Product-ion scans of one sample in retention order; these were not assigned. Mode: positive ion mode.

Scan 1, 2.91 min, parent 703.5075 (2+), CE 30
101.0597:46
101.0957:31
103.0754:83
115.1115:30
117.0908:22
127.5612:10
131.1064:26
133.0853:100
143.1065:17
145.1217:46
147.1015:64
159.1378:90
161.1172:20
173.1538:16
177.0886:20
177.1121:24
189.1485:17
191.1286:26
203.1639:27
205.1434:24
207.0982:18
217.1792:13
275.9222:11
297.1667:12
437.3134:11
742.9697:11
1037.8306:12
1067.4659:14

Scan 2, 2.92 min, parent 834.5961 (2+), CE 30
131.1058:27
133.0852:100
133.2267:31
144.1168:22
147.1008:73
159.1371:95
161.1172:27
163.9073:23
165.6070:31
203.1640:31
213.8918:29
239.6613:28
245.8663:30
256.4012:27
401.4321:38
450.6489:37
555.3417:40
695.3735:38
783.7567:52
1107.5259:41
1494.1909:55

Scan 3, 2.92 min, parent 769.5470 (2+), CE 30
117.0909:24
117.5440:20
120.8325:23
126.1972:24
133.0861:100
145.1228:34
147.1012:39
159.1387:67
191.1077:23
191.1275:37
220.0172:22
230.8173:23
677.7660:29
723.9789:29

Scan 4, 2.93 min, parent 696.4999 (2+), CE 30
101.0598:39
101.0961:48
103.0752:100
115.1115:30
116.6213:19
121.0008:23
131.1062:40
133.0854:77
138.6432:21
145.1220:55
147.1017:89
159.1379:84
161.1172:33
173.1537:35
191.1265:40
203.1625:19
205.1445:25
221.1360:23
355.9485:20
462.4480:25
743.5251:25
1086.3700:29

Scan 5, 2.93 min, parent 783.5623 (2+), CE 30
111.5658:18
113.6882:19
116.1915:23
127.2592:21
133.0853:83
145.1220:45
147.1010:75
159.1370:100
165.0997:23
203.1628:33
267.5177:33
309.8701:40
321.8600:33
380.9774:32
449.3154:34
489.3155:38
507.5590:41
566.0356:48
868.3656:46
874.0306:43
1303.0321:49
1406.7065:46

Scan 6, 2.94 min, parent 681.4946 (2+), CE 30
101.0594:37
101.0960:40
103.0754:100
103.0908:16
115.2123:16
116.7733:15
117.0914:29
131.1064:20
133.0855:61
145.1221:46
147.1013:78
159.1374:91
191.1273:34
203.1641:36
205.1434:19
262.7587:16
445.8936:17
454.8676:17
648.8702:20
984.6128:20

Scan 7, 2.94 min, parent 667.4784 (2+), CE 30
92.0106:81
101.0599:32
101.0959:31
103.0753:81
115.1115:26
117.0908:30
131.1058:24
133.0859:100
145.1219:41
147.1010:56
159.1372:38
177.1122:25
188.3912:26
189.1484:30
191.1279:29
205.1433:31
321.4517:28
406.0900:24
1125.5083:28

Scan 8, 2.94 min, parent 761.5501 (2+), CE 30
131.1078:25
133.0855:77
133.6205:22
145.1229:69
147.1018:71
159.1387:100
161.1183:30
173.5586:25
193.4797:25
205.1425:33
270.8340:25
340.4816:31
355.9782:27
362.2936:26
379.4658:25
1128.0654:40
1344.8484:35

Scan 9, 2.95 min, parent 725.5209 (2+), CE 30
101.0598:40
101.0960:31
103.0753:100
115.1116:16
128.4923:15
129.0908:18
131.2831:15
133.0858:75
145.1221:32
147.1017:62
159.1379:59
161.1172:19
173.1527:20
174.2756:18
189.1484:24
205.1422:23
226.0440:19
274.0658:17
308.1437:17
327.6200:17
328.5870:23
438.4696:16
508.3289:19
593.9523:22
833.9339:20
1017.3430:19

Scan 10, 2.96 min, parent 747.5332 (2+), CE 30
103.0752:71
124.2266:26
133.0859:100
147.1011:45
159.1378:63
164.8746:25
244.1280:27
466.8017:30
1083.6876:36
1419.8870:36

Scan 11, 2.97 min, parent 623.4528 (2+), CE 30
87.0439:19
89.0596:100
92.0096:19
101.0598:16
101.0956:14
103.0754:45
115.1116:13
117.0914:14
133.0866:42
145.1222:13
147.1020:31
152.8352:10
159.1387:30
161.1163:15
191.1287:16
205.1447:12
290.2954:10
783.8173:12
1093.8184:13

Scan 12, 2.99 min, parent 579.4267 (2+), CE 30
87.0438:15
89.0598:100
92.0070:18
92.0114:20
101.0589:14
101.0961:26
101.7090:11
103.0752:65
108.8927:11
114.7627:12
115.1114:16
129.0895:10
133.0858:26
135.9942:13
145.1220:20
147.1017:29
147.8347:11
159.1371:24
177.1104:13
203.1641:15
205.1422:29
220.2874:13
272.3521:12
320.4262:13
561.2375:13
697.6495:15
1140.3990:14

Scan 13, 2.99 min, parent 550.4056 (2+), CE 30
79.6715:10
87.0432:14
87.0801:14
89.0594:100
98.8979:10
100.0756:23
101.0595:20
101.0960:34
103.0754:43
113.0587:13
115.1116:21
131.1057:16
133.0860:34
145.1222:20
146.0080:14
147.1017:26
150.1146:13
154.2593:13
159.1379:42
180.9034:12
181.0272:14
191.1277:15
203.1641:14
369.1814:30
449.1487:19
484.0394:15
599.1599:14
915.3039:13

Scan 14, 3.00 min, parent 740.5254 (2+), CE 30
103.0753:90
104.4422:35
133.0860:98
145.1221:61
147.1018:71
159.1378:100
203.1636:41
252.2496:43
696.2457:45
842.7166:52
1443.6504:44

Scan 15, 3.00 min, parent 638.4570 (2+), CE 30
89.0595:100
92.0086:45
101.0591:16
101.0960:29
102.0989:15
103.0754:43
131.1063:16
133.0854:44
144.1240:15
145.1218:32
159.1380:26
177.1113:19
189.5325:16
191.1276:17
242.0784:14
271.7102:15
296.7961:15
348.1871:14
740.0372:16
833.4659:19
1108.7881:18
1128.7400:17
1262.7322:16

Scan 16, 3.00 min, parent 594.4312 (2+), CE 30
87.0442:14
87.0802:17
89.0593:100
90.0630:16
92.0078:23
101.0594:30
101.0960:17
103.0752:50
104.5170:16
126.0534:13
129.0988:16
133.0861:33
159.1371:22
161.1163:17
162.3631:16
191.1264:20
244.8639:15
252.9132:15
962.4589:19
981.4222:19

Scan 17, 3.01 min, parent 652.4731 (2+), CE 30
92.0087:59
103.0753:100
105.9975:28
125.2361:27
133.0859:78
142.5239:29
145.1221:67
147.1009:70
159.1372:53
191.1275:59
268.9867:31
273.1096:30
304.3118:28
597.7143:33
867.2515:39

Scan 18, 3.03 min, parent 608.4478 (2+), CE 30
89.0597:100
92.0079:25
101.0595:35
101.0964:29
103.0754:55
133.0854:38
147.1011:38
159.1373:49
161.1172:17
289.0299:16
356.1056:18
473.0211:17
484.3071:21

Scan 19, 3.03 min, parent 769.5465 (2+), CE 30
113.8218:42
120.9460:39
131.1078:52
133.0862:100
143.2341:47
145.1221:58
147.1018:81
159.1372:70
161.1178:46
164.7562:40
203.1653:54
215.0023:51
255.6810:49
280.3938:56
301.0359:42
336.5688:48
349.6432:52
355.0144:47
390.1722:50
436.9227:52
515.8667:54
1086.3663:64
1104.0719:62
1465.4822:66

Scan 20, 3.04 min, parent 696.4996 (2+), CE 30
101.0960:51
101.7275:33
102.9172:34
103.0753:76
129.1674:38
131.1063:42
133.0859:100
136.1814:41
142.1579:45
147.1019:75
159.1378:81
161.8002:33
191.1277:49
193.8940:37
305.6256:36
775.9905:44
1031.5875:45
1172.2173:45

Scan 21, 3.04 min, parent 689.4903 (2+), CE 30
100.7887:14
101.0595:22
101.0957:45
101.6046:14
103.0751:68
115.1121:15
129.0910:13
133.0857:100
145.1221:45
147.1016:53
159.1378:52
173.6499:15
177.1120:21
191.1275:31
203.1629:18
215.2028:15
439.5080:15
918.7815:18
1006.9870:17

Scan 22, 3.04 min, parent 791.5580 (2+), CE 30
115.0751:31
117.0897:50
133.0853:100
145.1219:53
147.1004:56
159.1370:65
160.6680:30
191.1267:64
203.1639:58
203.9914:44
253.5607:39
452.6022:44
637.1749:61
807.9270:60
957.3130:58

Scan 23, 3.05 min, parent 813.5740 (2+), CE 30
119.1074:24
121.6809:26
124.9374:36
133.0852:100
147.1016:50
149.5891:27
159.1371:51
167.6086:35
266.1736:41
372.4738:44
502.8949:46
546.0070:44
626.3850:57
779.2995:54
1075.5491:58

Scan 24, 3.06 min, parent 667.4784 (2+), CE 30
92.0069:36
92.0110:72
99.3895:30
101.0594:43
101.0965:32
103.0750:57
110.2584:40
133.0854:100
145.1221:36
147.1016:78
159.1369:41
203.1652:39
217.6956:32
274.1150:30
514.4056:37
522.9517:32
695.5984:35

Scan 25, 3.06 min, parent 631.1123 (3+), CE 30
132.4901:25
133.0851:100
140.8295:19
145.1214:61
146.1251:22
147.1009:45
159.1371:54
173.1537:29
173.8823:27
177.1114:62
191.1266:45
203.1637:25
242.7802:28
261.7679:25
263.9178:30
425.2278:34
448.1476:35

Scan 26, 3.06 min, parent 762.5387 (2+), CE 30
112.9339:17
115.1115:31
120.8626:16
128.0246:18
131.1063:17
133.0859:100
145.1221:39
147.1016:54
159.1379:71
172.5806:21
176.2067:18
191.1278:40
203.1642:21
205.1418:25
228.2323:17
508.4038:24
906.5522:23
947.1805:19
1194.8276:22

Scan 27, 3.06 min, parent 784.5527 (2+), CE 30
113.3692:21
120.5218:26
121.3290:21
125.7788:20
133.0854:100
137.4525:23
145.1219:37
147.1003:41
154.1600:36
173.7640:29
190.2974:30
191.1266:43
254.1019:39
274.8984:38
276.1649:34
326.3496:35
484.0912:40
488.5661:45
918.8694:49

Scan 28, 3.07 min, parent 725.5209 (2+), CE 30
101.0962:52
103.0754:100
133.0860:63
147.1017:45
173.9355:41
185.4704:41
197.6763:39
215.4637:46
244.9947:44
375.1978:45
389.2695:43
794.3293:53
984.7552:56
1169.3191:55
1405.7007:52

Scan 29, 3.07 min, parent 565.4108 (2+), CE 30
86.3996:10
89.0594:100
92.0113:15
101.0599:14
101.0964:21
103.0753:39
103.3720:10
109.4297:14
133.0855:41
145.1223:12
147.1018:16
155.9462:10
159.1371:19
177.1113:16
203.1625:12
437.4523:12
484.9910:13

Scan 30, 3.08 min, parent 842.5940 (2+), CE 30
118.5018:27
121.0165:29
124.7227:30
133.0853:100
144.7296:37
145.1221:42
152.4006:31
191.1265:51
221.9520:36
231.1193:54
258.7258:42
265.4757:47
338.5684:50
617.6594:52
794.1567:64
901.9799:60
1235.3119:71

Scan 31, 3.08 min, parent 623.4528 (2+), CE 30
89.0595:100
92.0096:68
98.6575:22
101.0595:32
101.0968:22
103.0754:39
120.8085:21
133.0865:59
145.1220:34
147.1011:22
159.1377:26
177.1154:23
191.9837:22
200.7903:20
379.4935:20
435.1371:24
454.4262:21
469.4605:20
633.2618:20
773.3122:25
949.4985:22

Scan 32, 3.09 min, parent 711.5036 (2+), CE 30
101.0599:31
103.0753:65
105.7551:24
106.1827:26
120.9360:27
133.0855:100
141.9676:27
145.1221:43
147.1010:63
159.1379:74
179.6829:26
191.1265:32
205.1423:35
235.3557:31
285.5279:33
531.9697:30
603.3033:31
847.3057:34
1202.0703:31

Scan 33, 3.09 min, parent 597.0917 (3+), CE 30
133.0854:100
147.1011:45
177.0878:59
177.1113:34
191.1276:30
196.0280:30
269.0708:35
291.8356:34
374.1560:41
467.5760:36
829.3096:46
1215.1797:46
1221.0375:48

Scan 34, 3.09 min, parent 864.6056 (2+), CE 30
131.1704:34
133.0847:100
135.8477:43
144.8347:44
159.1380:88
176.4404:44
205.7437:43
227.9563:49
239.3177:62
272.1674:68
557.8483:67
702.1845:81
1086.4368:68
1108.8152:74
1181.1370:84
1203.5701:90
1242.9183:76
1245.2960:68
1522.2827:83

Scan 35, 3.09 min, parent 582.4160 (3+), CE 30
121.1045:18
133.0852:100
133.0940:20
140.1077:22
143.7903:26
147.1015:41
171.0677:21
171.9013:22
191.1278:24
191.9875:26
200.0807:31
423.1307:31
532.5578:40
836.8312:41

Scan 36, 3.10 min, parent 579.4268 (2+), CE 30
89.0594:100
92.0073:50
92.0133:29
101.0960:24
103.0753:54
128.7522:15
133.0859:48
138.4097:16
143.8956:17
152.5532:18
159.1377:46
254.8805:19
307.9683:18
335.7042:17
377.4821:19
471.8048:17
473.4216:17
499.7711:23
599.1801:24
653.1245:19
694.7207:21

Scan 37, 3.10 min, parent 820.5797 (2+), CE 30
129.6688:44
130.0210:33
133.0853:100
133.8053:39
135.8459:39
145.1208:47
157.5602:44
159.1370:91
210.8871:46
279.2658:70
378.4262:65
549.4916:93
767.8125:77
1078.9980:75
1209.8706:85

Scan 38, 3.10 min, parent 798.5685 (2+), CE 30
140.1846:50
143.6286:58
147.0996:87
167.2347:53
174.8493:62
183.3736:63
186.6689:78
193.7968:65
227.8173:67
248.3566:66
274.2907:76
356.9853:81
381.9883:84
434.3150:97
681.0137:100

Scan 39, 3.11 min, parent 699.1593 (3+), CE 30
145.1213:56
147.1010:48
214.9292:48
233.0704:52
330.9089:56
340.2713:56
606.5377:68
1236.4666:82
1361.2987:91
1454.0997:87
1554.2881:100
2017.5088:92

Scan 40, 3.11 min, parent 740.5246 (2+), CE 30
102.1844:20
103.0754:71
131.1631:25
133.0865:100
145.1221:41
147.1024:45
155.0627:24
159.1387:36
161.1190:24
191.1278:51
206.7799:27
207.9557:22
256.3313:22
272.4431:24
328.3035:24
339.7593:23
355.7066:23
581.0919:25
854.4379:25
865.0773:25

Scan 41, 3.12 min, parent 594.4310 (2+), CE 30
87.0802:18
89.0595:100
92.0074:35
92.0125:23
103.0752:59
115.1119:19
131.1051:17
133.0855:47
147.1017:31
165.7320:16
203.1635:17
246.4374:17
627.5331:19
1089.6567:22

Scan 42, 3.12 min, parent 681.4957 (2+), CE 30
101.0590:49
103.0749:66
111.2824:47
130.6292:38
133.0859:100
137.8956:50
155.4687:49
156.1276:46
159.1378:88
260.7266:44
261.9091:46
697.2533:53
885.9714:58
1135.9590:50

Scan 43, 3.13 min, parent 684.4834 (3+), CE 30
141.7153:48
147.1004:75
150.5917:45
159.1371:63
172.8520:60
173.8574:55
246.2617:67
321.7885:78
333.5387:68
852.3087:86
1431.2374:100

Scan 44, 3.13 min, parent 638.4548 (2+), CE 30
88.7661:22
89.0596:100
92.0094:19
101.4301:20
103.0753:44
107.6098:20
126.0991:18
133.0860:46
145.1211:37
147.1003:41
159.1378:40
294.4983:25
306.5803:22
361.1798:23
532.5051:23
647.5551:28

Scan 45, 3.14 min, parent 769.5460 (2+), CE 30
133.0860:100
145.1220:52
159.1378:43
166.0922:27
184.0721:32
184.1946:26
198.7058:25
227.1566:26
485.4471:30
496.4018:30

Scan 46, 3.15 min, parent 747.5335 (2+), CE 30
103.0752:8
124.9999:4
131.1068:4
133.0860:7
145.1227:3
147.1015:3
159.1380:7
184.0731:100
185.0770:14
241.9997:3
378.3817:3
695.5314:6
880.6561:4
917.6454:4
983.7886:4

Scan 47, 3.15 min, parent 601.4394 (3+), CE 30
132.5343:31
133.0853:86
144.0486:38
159.1376:100
187.7111:51
191.1274:82
203.1617:60
215.2166:44
263.0038:46
354.9045:60
383.5607:57
423.3715:48
431.5603:51
696.6427:61
1539.3734:74

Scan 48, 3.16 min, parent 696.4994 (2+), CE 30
101.0595:32
102.5045:34
103.0752:100
122.1045:35
133.0860:80
145.1221:58
147.1016:41
159.1380:80
191.1285:35
265.9980:39
323.8929:34
362.8523:38
396.2804:36
599.6049:37
1193.2987:38

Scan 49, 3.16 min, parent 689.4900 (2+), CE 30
101.0595:35
101.0965:30
103.0752:53
104.4491:19
133.0858:100
145.1213:25
147.1018:35
159.1386:49
177.1114:29
205.1445:23
227.2734:19
227.2966:23
242.2916:23
392.6284:22
778.0856:28
1093.4967:24
1357.0813:29

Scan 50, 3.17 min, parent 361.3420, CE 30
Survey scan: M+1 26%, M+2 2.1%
57.0701:54
67.0751:46
71.0857:49
92.0113:66
97.1011:83
146.0174:50
184.0979:54
188.1922:50
244.2416:61
245.2276:100
263.2367:74
280.2650:59
299.2584:67

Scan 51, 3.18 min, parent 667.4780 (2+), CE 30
92.0073:70
92.0131:45
103.0753:80
106.6009:24
122.4496:25
133.0860:100
147.1012:44
159.1377:59
165.0817:26
336.7427:28
354.8878:28
787.1379:28
836.4377:31
924.1938:33
1048.6685:30
1319.0122:32

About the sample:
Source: Mus musculus
MS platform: Thermo Q Exactive Orbitrap
Time: 96 h
Treatment: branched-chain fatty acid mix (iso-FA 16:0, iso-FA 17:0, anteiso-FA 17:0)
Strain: 3T3-L1
Material: differentiated adipocytes (cultured cells)
Genotype: wild type
Dose: 100 uM
Dataset: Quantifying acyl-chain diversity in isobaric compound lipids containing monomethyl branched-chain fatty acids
